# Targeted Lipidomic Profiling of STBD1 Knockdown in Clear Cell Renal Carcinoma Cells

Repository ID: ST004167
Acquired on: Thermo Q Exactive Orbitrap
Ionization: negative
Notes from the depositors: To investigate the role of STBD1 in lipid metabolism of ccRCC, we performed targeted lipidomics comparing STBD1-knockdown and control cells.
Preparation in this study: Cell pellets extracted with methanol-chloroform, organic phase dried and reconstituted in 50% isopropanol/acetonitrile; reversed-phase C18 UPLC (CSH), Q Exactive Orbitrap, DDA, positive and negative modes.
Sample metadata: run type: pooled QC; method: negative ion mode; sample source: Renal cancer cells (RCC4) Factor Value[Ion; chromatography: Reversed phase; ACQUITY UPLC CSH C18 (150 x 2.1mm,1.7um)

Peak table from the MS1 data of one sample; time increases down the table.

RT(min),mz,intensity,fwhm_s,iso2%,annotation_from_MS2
12.53,842.6737,1.9e6,7,15,C48H92NO10-
12.53,832.6451,8.9e5,7,40,
12.53,874.7002,4.6e5,7,18,
12.53,910.6612,3.5e5,7,15,
12.53,1044.7578,2.6e5,7,28,
12.53,864.6712,2.2e5,7,38,
12.53,859.6610,2.0e5,11,-,
12.56,756.5921,6.7e5,11,-,
12.61,1018.7418,5.4e6,7,21,C55H104NO15-
12.61,1086.7286,1.7e6,7,22,
12.61,1008.7128,1.1e6,7,49,
12.61,1154.7163,5.3e5,7,24,
12.61,972.7358,4.5e5,7,19,
12.61,1076.7000,2.5e5,7,56,
12.61,1035.7317,2.2e5,8,20,
12.61,1222.7035,2.1e5,7,26,
12.64,678.6048,2.0e5,8,-,
12.70,293.1763,5.9e5,15,-,C17H25O4-
12.70,872.6396,5.0e5,15,-,PS 42:1; C48H92NO10P [M-H]-
12.70,685.5441,4.9e5,12,11,
12.70,1182.8100,4.0e5,8,27,C61H116NO20-
12.72,758.6071,3.5e5,13,-,
12.81,859.6919,1.5e6,13,13,SM 42:1;O2; C47H95N2O6P [M+HCOO]-
12.81,927.6795,3.5e5,13,16,
12.81,680.6207,2.3e5,8,-,
12.81,711.5600,2.2e5,7,10,
12.86,914.6866,2.3e5,18,18,PC 42:2; C50H96NO8P [M+HCOO]-
12.89,844.6891,3.9e5,7,-,C48H94NO10-
12.94,754.6572,3.8e5,8,-,C45H88NO7-
12.94,744.6286,2.8e5,8,45,
12.97,692.6202,2.0e7,6,12,C43H82NO5-
12.97,682.5914,8.4e6,8,33,
12.97,709.6105,2.7e6,8,13,
12.97,806.5980,1.7e6,8,18,
12.97,882.7048,1.2e6,6,15,C51H96NO10-
12.97,1020.7569,8.6e5,8,22,C55H106NO15-
12.97,760.6079,7.0e5,8,-,
12.97,726.5413,6.8e5,8,101,
12.97,646.6145,3.6e5,6,-,C42H80NO3-
12.97,872.6767,3.4e5,6,-,
